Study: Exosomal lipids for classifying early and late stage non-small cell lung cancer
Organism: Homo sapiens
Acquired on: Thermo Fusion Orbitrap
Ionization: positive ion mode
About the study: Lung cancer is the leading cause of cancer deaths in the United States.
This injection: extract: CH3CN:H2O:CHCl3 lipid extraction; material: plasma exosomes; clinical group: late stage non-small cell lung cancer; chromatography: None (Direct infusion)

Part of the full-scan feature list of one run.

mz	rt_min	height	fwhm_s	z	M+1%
459.280	4.41	9.1e4	75	-	-
410.472	4.41	9.0e4	183	-	-
328.357	4.41	9.0e4	226	-	-
518.354	4.41	8.8e4	221	-	-
205.159	4.41	8.8e4	38	-	-
542.354	4.41	8.6e4	32	-	-
580.494	4.41	8.6e4	81	-	-
736.433	4.41	8.1e4	92	-	-
532.369	4.41	8.0e4	210	-	-
460.254	4.41	7.9e4	226	-	-
548.364	4.41	7.7e4	221	-	-
452.278	4.41	7.0e4	59	-	-
433.331	4.41	6.8e4	92	-	-
834.754	4.41	6.8e4	221	-	-
622.365	4.41	6.6e4	27	-	-
578.338	4.41	6.5e4	178	-	-
520.340	4.41	6.1e4	226	-	-
638.572	4.41	6.1e4	32	-	-
680.480	4.50	3.9e6	113	1	44
675.678	4.50	2.6e6	226	1	50
753.613	4.50	2.2e6	232	1	41
432.280	4.50	2.1e6	86	1	18
663.454	4.50	1.8e6	92	1	48
758.569	4.50	1.5e6	232	1	44
666.618	4.50	1.4e6	226	1	46
520.333	4.50	1.3e6	86	1	23
564.359	4.50	9.9e5	97	1	23
300.202	4.50	9.1e5	151	1	14
316.321	4.50	8.4e5	210	1	18
685.436	4.50	7.4e5	221	1	43
874.786	4.50	6.1e5	199	1	55
560.328	4.50	4.5e5	65	1	27
371.228	4.50	4.2e5	75	-	-
876.802	4.50	4.0e5	226	1	56
604.354	4.50	4.0e5	75	1	32
829.799	4.50	3.8e5	189	1	47
228.196	4.50	3.8e5	226	-	-
872.770	4.50	3.5e5	226	1	57
810.601	4.50	3.4e5	232	1	54
668.634	4.50	3.2e5	156	1	55
569.454	4.50	2.9e5	75	1	39
690.618	4.50	2.5e5	226	1	47
564.499	4.50	2.5e5	65	1	34
336.326	4.50	2.4e5	70	-	-
286.310	4.50	2.3e5	221	-	-
415.254	4.50	2.1e5	65	-	-
271.274	4.50	2.0e5	81	-	-
674.672	4.50	1.9e5	226	-	-
902.817	4.50	1.8e5	54	1	54
703.575	4.50	1.7e5	226	-	-
642.618	4.50	1.7e5	226	1	51
161.096	4.50	1.6e5	65	-	-
692.480	4.50	1.6e5	43	1	56
700.484	4.50	1.6e5	65	-	-
752.607	4.50	1.6e5	226	-	-
898.786	4.50	1.6e5	232	1	59
284.295	4.50	1.5e5	232	-	-
272.186	4.50	1.5e5	210	-	-
775.595	4.50	1.5e5	232	1	52
848.770	4.50	1.5e5	226	1	64
738.647	4.50	1.4e5	226	-	-
906.710	4.50	1.3e5	54	1	70
1000.788	4.50	1.3e5	81	-	-
1214.392	4.50	1.3e5	54	-	-
879.741	4.50	1.3e5	226	-	-
606.370	4.50	1.3e5	70	-	-
386.326	4.50	1.3e5	226	-	-
226.951	4.50	1.2e5	221	-	-
366.373	4.50	1.2e5	226	-	-
780.551	4.50	1.1e5	232	-	-
384.223	4.50	1.0e5	75	-	-
1214.307	4.50	1.0e5	43	-	-
282.279	4.50	1.0e5	162	-	-
533.457	4.50	9.7e4	70	-	-
341.243	4.50	9.7e4	226	-	-
562.380	4.50	9.7e4	226	-	-
723.661	4.50	9.5e4	226	-	-
241.107	4.50	9.5e4	38	-	-
199.133	4.50	9.3e4	70	-	-
547.403	4.50	9.1e4	237	-	-
570.411	4.50	9.1e4	226	-	-
832.563	4.50	8.7e4	43	-	-
442.301	4.50	8.7e4	65	-	-
514.322	4.50	8.6e4	194	-	-
188.128	4.50	8.5e4	226	-	-
415.212	4.50	8.5e4	226	-	-
877.726	4.50	8.3e4	226	-	-
311.185	4.50	8.3e4	43	-	-
870.755	4.50	8.1e4	145	-	-
203.107	4.50	7.6e4	81	-	-
440.410	4.50	7.6e4	215	-	-
490.322	4.50	7.5e4	199	-	-
896.770	4.50	7.4e4	221	-	-
636.556	4.50	7.4e4	178	-	-
372.259	4.50	7.4e4	124	-	-
1214.343	4.50	7.3e4	32	-	-
606.406	4.50	7.1e4	226	-	-
612.458	4.50	7.0e4	210	-	-
359.204	4.50	6.6e4	226	-	-
180.138	4.50	6.2e4	48	-	-
338.342	4.59	8.1e6	189	1	24
193.122	4.59	4.8e6	48	1	12
244.263	4.59	3.6e6	113	1	16
288.290	4.59	3.3e6	221	1	17
219.174	4.59	3.2e6	59	1	14
221.154	4.59	3.0e6	43	1	13
195.102	4.59	2.7e6	75	1	10
270.279	4.59	2.2e6	226	1	17
235.169	4.59	2.0e6	75	1	14
476.307	4.59	1.9e6	81	1	22
529.462	4.59	1.7e6	59	1	34
344.228	4.59	1.6e6	102	1	16
272.295	4.59	1.3e6	97	1	17
315.253	4.59	1.3e6	232	1	16
249.185	4.59	1.1e6	43	1	12
209.117	4.59	1.1e6	43	1	11
316.212	4.59	1.0e6	226	1	16
255.159	4.59	8.7e5	48	1	14
369.352	4.59	8.2e5	226	1	27
408.308	4.59	7.8e5	232	1	24
179.107	4.59	7.0e5	43	-	-
304.285	4.59	6.7e5	92	1	19
277.216	4.59	6.4e5	38	1	17
225.112	4.59	6.0e5	43	-	-
331.224	4.59	5.8e5	43	1	23
258.279	4.59	5.7e5	226	1	20
298.310	4.59	5.7e5	226	1	19
283.190	4.59	5.2e5	48	1	14
736.543	4.59	5.1e5	75	1	49
337.235	4.59	5.0e5	232	-	-
608.385	4.59	4.9e5	102	1	27
680.633	4.59	4.7e5	226	1	45
223.133	4.59	4.4e5	43	-	-
271.154	4.59	4.4e5	43	-	-
516.302	4.59	4.1e5	70	1	22
694.496	4.59	3.9e5	48	1	43
583.470	4.59	3.8e5	75	1	43
217.159	4.59	3.8e5	43	-	-
303.193	4.59	3.7e5	48	-	-
268.263	4.59	3.7e5	226	-	-
369.384	4.59	3.5e5	65	1	24
358.368	4.59	3.5e5	232	-	-
332.316	4.59	3.4e5	70	-	-
550.629	4.59	3.2e5	232	1	39
472.275	4.59	3.2e5	86	1	24
279.159	4.59	3.2e5	226	-	-
237.149	4.59	3.2e5	43	-	-
473.399	4.59	3.1e5	54	1	32
411.431	4.59	3.1e5	97	-	-
191.107	4.59	3.1e5	43	-	-
202.180	4.59	3.1e5	226	-	-
269.138	4.59	3.0e5	38	-	-
207.174	4.59	2.9e5	59	-	-
186.222	4.59	2.9e5	226	-	-
648.380	4.59	2.9e5	70	1	34
355.368	4.59	2.7e5	226	1	26
285.170	4.59	2.6e5	38	-	-
333.204	4.59	2.5e5	43	-	-
459.416	4.59	2.4e5	108	-	-
267.195	4.59	2.4e5	43	-	-
209.154	4.59	2.4e5	97	-	-
233.154	4.59	2.3e5	38	-	-
310.310	4.59	2.3e5	226	-	-
428.249	4.59	2.2e5	54	-	-
652.411	4.59	2.2e5	102	-	-
253.180	4.59	2.2e5	38	-	-
266.173	4.59	2.2e5	226	-	-
277.180	4.59	2.1e5	65	-	-
281.211	4.59	2.1e5	48	-	-
227.128	4.59	2.0e5	48	-	-
900.802	4.59	2.0e5	226	-	-
291.195	4.59	2.0e5	48	-	-
275.162	4.59	1.9e5	65	-	-
297.170	4.59	1.9e5	38	-	-
295.190	4.59	1.9e5	48	-	-
321.315	4.59	1.9e5	226	-	-
311.222	4.59	1.9e5	38	-	-
684.203	4.59	1.8e5	232	1	43
562.343	4.59	1.8e5	65	-	-
340.357	4.59	1.8e5	226	-	-
692.406	4.59	1.7e5	70	-	-
1194.818	4.59	1.7e5	226	1	74
474.291	4.59	1.7e5	70	-	-
200.237	4.59	1.6e5	81	-	-
325.201	4.59	1.6e5	38	-	-
309.206	4.59	1.6e5	43	-	-
255.123	4.59	1.6e5	43	-	-
217.084	4.59	1.6e5	102	-	-
447.347	4.59	1.6e5	232	-	-
599.390	4.59	1.5e5	232	-	-
359.256	4.59	1.5e5	48	-	-
386.238	4.59	1.5e5	81	-	-
263.164	4.59	1.5e5	43	-	-
247.169	4.59	1.5e5	48	-	-
197.117	4.59	1.4e5	48	-	-
201.089	4.59	1.4e5	48	-	-
564.447	4.59	1.4e5	86	-	-
612.432	4.59	1.4e5	86	-	-
652.499	4.59	1.4e5	38	-	-
537.165	4.59	1.4e5	226	-	-
225.149	4.59	1.4e5	48	-	-
430.265	4.59	1.4e5	70	-	-
608.473	4.59	1.3e5	65	-	-
317.209	4.59	1.3e5	48	-	-
203.143	4.59	1.3e5	59	-	-
744.510	4.59	1.3e5	75	-	-
520.421	4.59	1.3e5	86	-	-
207.138	4.59	1.3e5	54	-	-
295.227	4.59	1.3e5	48	-	-
299.162	4.59	1.3e5	178	-	-
300.290	4.59	1.3e5	129	-	-
293.211	4.59	1.3e5	43	-	-
341.232	4.59	1.3e5	54	-	-
223.096	4.59	1.3e5	59	-	-
430.244	4.59	1.2e5	226	-	-
640.490	4.59	1.2e5	226	-	-
759.221	4.59	1.2e5	232	-	-
696.438	4.59	1.1e5	118	-	-
505.425	4.59	1.1e5	70	-	-
189.164	4.59	1.1e5	32	-	-
846.755	4.59	1.1e5	226	1	69
323.222	4.59	1.1e5	43	-	-
731.741	4.59	1.1e5	92	-	-
328.248	4.59	1.1e5	59	-	-
384.311	4.59	1.1e5	48	-	-
294.206	4.59	1.1e5	226	-	-
227.164	4.59	1.1e5	86	-	-
200.201	4.59	1.1e5	226	-	-
582.458	4.59	1.0e5	65	-	-
211.096	4.59	1.0e5	54	-	-
788.537	4.59	1.0e5	75	-	-
360.238	4.59	1.0e5	81	-	-
568.406	4.59	1.0e5	75	-	-
223.169	4.59	1.0e5	59	-	-
612.496	4.59	9.8e4	92	-	-
211.133	4.59	9.8e4	65	-	-
530.354	4.59	9.5e4	113	-	-
275.201	4.59	9.4e4	38	-	-
282.204	4.59	9.3e4	226	-	-
574.380	4.59	9.2e4	97	-	-
307.227	4.59	9.2e4	43	-	-
538.162	4.59	8.9e4	226	-	-
563.467	4.59	8.8e4	59	-	-
611.501	4.59	8.8e4	75	-	-
416.285	4.59	8.7e4	221	-	-
504.338	4.59	8.6e4	226	-	-
584.357	4.59	8.5e4	102	-	-
352.160	4.59	8.4e4	226	-	-
626.484	4.59	8.3e4	81	-	-
494.405	4.59	8.2e4	75	-	-
348.238	4.59	8.1e4	27	-	-
237.185	4.59	8.1e4	65	-	-
279.232	4.59	8.1e4	48	-	-
474.327	4.59	8.1e4	226	-	-
402.270	4.59	8.1e4	86	-	-
180.115	4.59	7.9e4	54	-	-
576.395	4.59	7.8e4	221	-	-
626.474	4.59	7.7e4	226	-	-
618.406	4.59	7.7e4	97	-	-
545.457	4.59	7.6e4	38	-	-
512.504	4.59	7.5e4	226	-	-
586.380	4.59	7.3e4	92	-	-
181.122	4.59	7.1e4	65	-	-
558.348	4.59	7.1e4	199	-	-
356.352	4.59	6.9e4	221	-	-
620.561	4.59	6.7e4	27	-	-
191.143	4.59	6.6e4	27	-	-
470.296	4.59	6.3e4	205	-	-
202.078	4.68	3.5e6	237	1	15
203.086	4.68	1.2e6	237	1	13
239.128	4.68	5.4e5	54	-	-
299.185	4.68	4.6e5	38	-	-
251.164	4.68	3.5e5	43	-	-
267.159	4.68	3.4e5	43	-	-
265.180	4.68	3.0e5	48	-	-
253.143	4.68	2.8e5	38	-	-
313.201	4.68	2.6e5	38	-	-
269.175	4.68	2.3e5	43	-	-
279.195	4.68	2.0e5	32	-	-
417.369	4.68	2.0e5	70	-	-
257.138	4.68	1.9e5	38	-	-
281.175	4.68	1.9e5	43	-	-
327.217	4.68	1.7e5	38	-	-
297.206	4.68	1.7e5	43	-	-
309.242	4.68	1.6e5	43	-	-
219.138	4.68	1.5e5	38	-	-
342.264	4.68	1.5e5	48	-	-
207.102	4.68	1.4e5	48	-	-
289.177	4.68	1.2e5	54	-	-
326.269	4.68	1.2e5	48	-	-
343.211	4.68	1.2e5	32	-	-
340.285	4.68	1.1e5	48	-	-
283.154	4.68	1.1e5	43	-	-
326.233	4.68	1.1e5	48	-	-
594.509	4.68	1.1e5	43	-	-
286.201	4.68	1.1e5	59	-	-
301.165	4.68	1.0e5	59	-	-
689.694	4.68	1.0e5	70	-	-
315.180	4.68	1.0e5	32	-	-
263.201	4.68	1.0e5	27	-	-
354.300	4.68	1.0e5	43	-	-
236.177	4.68	9.4e4	38	-	-
258.170	4.68	9.0e4	124	-	-
296.295	4.68	7.3e4	199	-	-
189.070	4.96	3.3e3	35	-	-
205.092	4.96	2.1e3	35	-	-
616.873	4.96	3.2e2	35	-	-
216.076	4.96	3.0e2	35	-	-
205.101	5.05	2.5e3	35	1	20
201.070	5.05	1.7e3	35	-	-
202.074	5.05	7.8e2	29	-	-
218.073	5.05	6.9e2	35	-	-
219.080	5.15	4.8e2	35	-	-
202.078	5.25	5.1e5	23	-	-
190.073	5.25	5.9e2	35	-	-
206.109	5.25	5.9e2	35	-	-
202.079	5.35	2.8e3	18	-	-
202.080	5.35	1.2e3	18	-	-
200.062	5.35	9.4e2	35	-	-
202.082	5.35	9.2e2	35	-	-
214.065	5.35	8.8e2	35	-	-
190.065	5.35	7.6e2	35	-	-
203.087	5.35	6.6e2	29	-	-
202.083	5.35	4.1e2	35	-	-
647.459	5.73	1.3e6	113	1	41
594.509	5.73	2.1e5	32	1	41
604.566	5.73	2.0e5	59	1	47
562.519	5.73	1.3e5	54	1	43
599.465	5.73	1.1e5	32	1	57
283.190	5.73	9.0e4	32	-	-
450.379	5.73	8.3e4	65	-	-
167.070	5.73	7.9e4	108	-	-
731.741	5.73	7.1e4	216	-	-
275.162	5.73	6.6e4	22	-	-
237.148	5.73	6.4e4	27	-	-
412.434	5.73	5.9e4	54	-	-
296.295	5.73	5.6e4	183	-	-
809.589	5.73	5.6e4	32	-	-
312.253	5.73	5.5e4	167	-	-
207.138	5.73	5.4e4	76	-	-
467.102	5.73	5.3e4	178	-	-
240.152	5.73	5.0e4	129	-	-
253.143	5.73	5.0e4	27	-	-
346.295	5.73	4.9e4	32	-	-
460.419	5.73	4.8e4	81	-	-
328.205	5.73	4.7e4	32	-	-
322.272	5.73	4.5e4	38	-	-
722.681	5.73	4.5e4	49	-	-
242.248	5.73	4.4e4	27	-	-
590.411	5.73	4.3e4	183	-	-
217.122	5.73	4.3e4	38	-	-
609.477	5.73	4.2e4	65	-	-
406.353	5.73	3.9e4	38	-	-
548.504	5.82	2.0e6	59	1	37
553.459	5.82	5.7e5	59	1	35
432.368	5.82	1.4e5	70	-	-
1058.919	5.82	1.3e5	70	-	-
475.415	5.82	1.2e5	65	-	-
569.433	5.82	1.1e5	65	1	38
669.441	5.82	7.8e4	135	-	-
283.263	5.82	6.2e4	108	-	-
568.406	5.82	5.9e4	237	-	-
214.253	5.82	5.4e4	253	-	-
367.196	5.82	5.2e4	22	-	-
477.398	5.82	5.2e4	49	-	-
239.162	5.82	5.1e4	70	-	-
270.243	5.82	5.0e4	135	-	-
448.116	5.82	4.7e4	199	-	-
620.561	5.82	4.7e4	54	-	-
254.248	5.82	4.6e4	59	-	-
217.105	5.82	4.6e4	54	-	-
191.143	5.82	4.6e4	183	-	-
225.148	5.82	4.5e4	27	-	-
522.437	5.82	4.4e4	76	-	-
545.457	5.82	4.4e4	65	-	-
212.149	5.82	4.1e4	27	-	-
695.499	5.82	4.0e4	59	-	-
203.143	5.82	3.9e4	43	-	-
217.107	5.90	6.2e4	81	-	-
464.147	5.90	5.7e4	145	-	-
301.329	5.90	5.5e4	124	-	-
565.450	5.90	5.5e4	108	-	-
358.243	5.90	5.1e4	119	-	-
890.794	5.90	4.9e4	32	-	-
854.584	5.90	4.3e4	54	-	-
585.449	5.90	4.1e4	65	-	-
580.494	5.99	7.3e4	75	-	-
521.424	5.99	5.3e4	92	-	-
432.238	5.99	4.8e4	167	-	-
491.409	5.99	4.6e4	65	-	-
365.303	5.99	4.2e4	38	-	-
217.180	5.99	4.0e4	97	-	-
419.352	5.99	3.7e4	43	-	-
587.088	5.99	3.4e4	38	-	-
1057.916	6.08	1.6e5	65	-	-
685.415	6.08	9.2e4	113	-	-
566.463	6.08	5.5e4	76	-	-
611.767	6.08	4.9e4	86	-	-
1059.922	6.08	4.9e4	59	-	-
904.833	6.08	4.8e4	135	-	-
